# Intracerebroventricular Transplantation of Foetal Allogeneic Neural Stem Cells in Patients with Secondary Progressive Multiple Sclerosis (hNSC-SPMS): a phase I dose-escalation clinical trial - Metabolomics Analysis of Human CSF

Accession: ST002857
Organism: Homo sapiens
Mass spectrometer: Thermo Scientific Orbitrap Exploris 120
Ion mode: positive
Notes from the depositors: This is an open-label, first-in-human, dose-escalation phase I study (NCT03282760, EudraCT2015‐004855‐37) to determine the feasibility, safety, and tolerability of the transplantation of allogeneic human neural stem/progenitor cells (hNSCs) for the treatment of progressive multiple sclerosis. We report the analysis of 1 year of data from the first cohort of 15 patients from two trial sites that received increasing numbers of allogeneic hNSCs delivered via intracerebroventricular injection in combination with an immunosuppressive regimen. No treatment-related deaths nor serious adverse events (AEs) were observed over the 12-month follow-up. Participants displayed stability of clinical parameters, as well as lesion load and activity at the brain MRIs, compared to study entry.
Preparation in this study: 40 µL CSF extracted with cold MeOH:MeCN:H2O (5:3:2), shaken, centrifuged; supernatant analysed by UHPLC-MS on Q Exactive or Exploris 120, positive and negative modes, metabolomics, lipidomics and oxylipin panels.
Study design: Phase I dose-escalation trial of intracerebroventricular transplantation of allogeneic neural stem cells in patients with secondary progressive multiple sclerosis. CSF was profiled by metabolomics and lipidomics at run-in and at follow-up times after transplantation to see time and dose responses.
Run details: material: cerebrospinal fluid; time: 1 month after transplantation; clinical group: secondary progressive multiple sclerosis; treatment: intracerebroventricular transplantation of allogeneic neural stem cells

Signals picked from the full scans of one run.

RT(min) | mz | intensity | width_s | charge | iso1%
3.69 | 90.9768 | 1.9e6 | 16 | - | -
3.70 | 924.2707 | 1.5e6 | 4 | - | -
3.71 | 785.1474 | 3.8e6 | 2 | 1 | 66
3.71 | 925.2714 | 1.2e6 | 4 | 1 | 81
3.73 | 573.1473 | 8.9e6 | 2 | 1 | 41
3.73 | 568.1919 | 2.9e6 | 2 | 1 | 46
3.73 | 519.1391 | 2.9e6 | 3 | 1 | 35
3.74 | 782.1885 | 1.1e8 | 5 | - | -
3.74 | 783.1865 | 9.1e7 | 5 | - | -
3.74 | 776.2330 | 4.3e7 | 5 | 1 | 74
3.74 | 741.1960 | 7.9e6 | 3 | 1 | 64
3.74 | 786.1834 | 6.1e6 | 5 | - | -
3.74 | 83.0604 | 1.0e6 | 1 | - | -
3.74 | 779.2311 | 1.1e7 | 5 | - | -
3.75 | 781.1879 | 1.5e8 | 5 | - | -
3.75 | 784.1862 | 4.3e7 | 5 | 1 | 41
3.75 | 787.1828 | 1.9e6 | 5 | 1 | 25
3.76 | 778.2315 | 2.4e7 | 5 | - | -
3.76 | 780.2292 | 4.5e6 | 5 | - | -
3.76 | 709.1488 | 4.2e6 | 2 | 1 | 57
3.76 | 74.0964 | 1.1e6 | 5 | - | -
3.77 | 81.0448 | 3.1e6 | 1 | - | -
3.77 | 785.1488 | 2.0e6 | 2 | 1 | 57
3.77 | 124.0870 | 1.2e6 | 1 | - | -
3.77 | 803.1702 | 4.2e6 | 4 | 1 | 67
3.78 | 804.2650 | 2.1e6 | 3 | 1 | 78
3.78 | 929.2258 | 4.3e6 | 9 | 1 | 81
3.78 | 559.1316 | 3.5e6 | 3 | 1 | 44
3.78 | 633.1506 | 3.1e6 | 4 | 1 | 50
3.78 | 425.2147 | 3.0e6 | 2 | 1 | 23
3.78 | 702.8641 | 2.5e6 | 2 | - | -
3.78 | 608.8772 | 1.3e6 | 2 | 1 | 12
3.78 | 540.8897 | 1.1e6 | 2 | - | -
3.79 | 634.8765 | 2.5e6 | 2 | 1 | 11
3.79 | 485.1127 | 1.7e6 | 3 | 1 | 39
3.79 | 770.8514 | 1.6e6 | 2 | - | -
3.79 | 226.9515 | 2.1e7 | 2 | 1 | 3
3.79 | 90.9768 | 1.3e7 | 2 | - | -
3.79 | 430.9139 | 6.6e6 | 2 | 1 | 7
3.79 | 158.9641 | 5.6e6 | 2 | - | -
3.79 | 362.9265 | 5.6e6 | 2 | 1 | 5
3.79 | 498.9015 | 4.4e6 | 2 | 1 | 10
3.79 | 566.8889 | 3.2e6 | 2 | 1 | 11
3.79 | 294.9390 | 2.5e6 | 2 | - | -
3.79 | 838.8389 | 1.4e6 | 2 | - | -
3.79 | 797.1620 | 1.3e7 | 1 | 1 | 75
3.79 | 247.1666 | 5.2e6 | 1 | 1 | 13
3.79 | 102.1279 | 1.6e6 | 1 | - | -
3.80 | 144.9822 | 3.1e7 | 1 | 1 | 4
3.80 | 223.9884 | 2.5e6 | 6 | - | -
3.80 | 304.8944 | 1.9e6 | 1 | - | -
3.80 | 140.0683 | 1.1e6 | 1 | - | -
3.80 | 151.0353 | 1.1e6 | 1 | - | -
3.81 | 94.0452 | 6.6e6 | 1 | - | -
3.81 | 100.5101 | 5.3e6 | 3 | - | -
3.81 | 99.0135 | 5.2e6 | 1 | 1 | 13
3.81 | 111.5192 | 3.6e6 | 2 | - | -
3.81 | 82.5371 | 3.0e6 | 1 | - | -
3.81 | 80.0495 | 2.3e6 | 1 | - | -
3.81 | 407.0662 | 2.0e6 | 2 | 2 | 80
3.81 | 408.0658 | 1.4e6 | 2 | 2 | 64
3.81 | 115.9641 | 1.3e6 | 1 | - | -
3.81 | 140.9958 | 1.2e6 | 2 | - | -
3.81 | 184.0015 | 1.0e6 | 2 | - | -
3.81 | 132.0353 | 1.0e6 | 2 | - | -
3.81 | 111.0203 | 7.0e7 | 3 | - | -
3.81 | 112.0181 | 2.8e7 | 2 | - | -
3.81 | 99.5124 | 1.4e7 | 2 | - | -
3.81 | 109.5218 | 9.0e6 | 2 | - | -
3.81 | 90.5070 | 8.8e6 | 2 | - | -
3.81 | 131.5336 | 7.4e6 | 2 | - | -
3.81 | 111.5220 | 6.4e6 | 2 | - | -
3.81 | 98.0138 | 5.1e6 | 1 | - | -
3.81 | 139.9880 | 5.1e6 | 2 | - | -
3.81 | 186.9810 | 4.5e6 | 2 | - | -
3.81 | 113.0169 | 4.0e6 | 2 | - | -
3.81 | 89.0084 | 3.5e6 | 2 | - | -
3.81 | 90.5260 | 3.1e6 | 2 | - | -
3.81 | 132.5313 | 3.1e6 | 2 | - | -
3.81 | 181.9883 | 2.7e6 | 2 | - | -
3.81 | 112.5197 | 2.5e6 | 2 | - | -
3.81 | 209.0130 | 1.7e6 | 2 | - | -
3.81 | 140.9618 | 1.3e6 | 2 | - | -
3.81 | 156.9906 | 1.3e6 | 2 | - | -
3.81 | 183.9856 | 1.2e6 | 4 | - | -
3.81 | 100.0113 | 1.1e6 | 2 | - | -
3.81 | 112.5182 | 1.0e6 | 2 | - | -
3.81 | 285.8935 | 1.0e6 | 2 | - | -
3.82 | 182.9851 | 5.9e7 | 4 | 1 | 6
3.82 | 102.0340 | 8.4e6 | 2 | - | -
3.82 | 205.0171 | 6.8e6 | 4 | 1 | 9
3.82 | 97.5146 | 6.8e6 | 1 | - | -
3.82 | 287.8889 | 6.4e6 | 3 | 1 | 5
3.82 | 163.9906 | 4.8e6 | 3 | 1 | 4
3.82 | 328.9155 | 4.7e6 | 3 | 1 | 9
3.82 | 180.9898 | 3.5e6 | 4 | 1 | 5
3.82 | 77.9988 | 3.4e6 | 1 | - | -
3.82 | 91.5047 | 2.7e6 | 2 | - | -
3.82 | 81.5206 | 2.4e6 | 1 | - | -
3.82 | 130.5217 | 2.4e6 | 5 | - | -
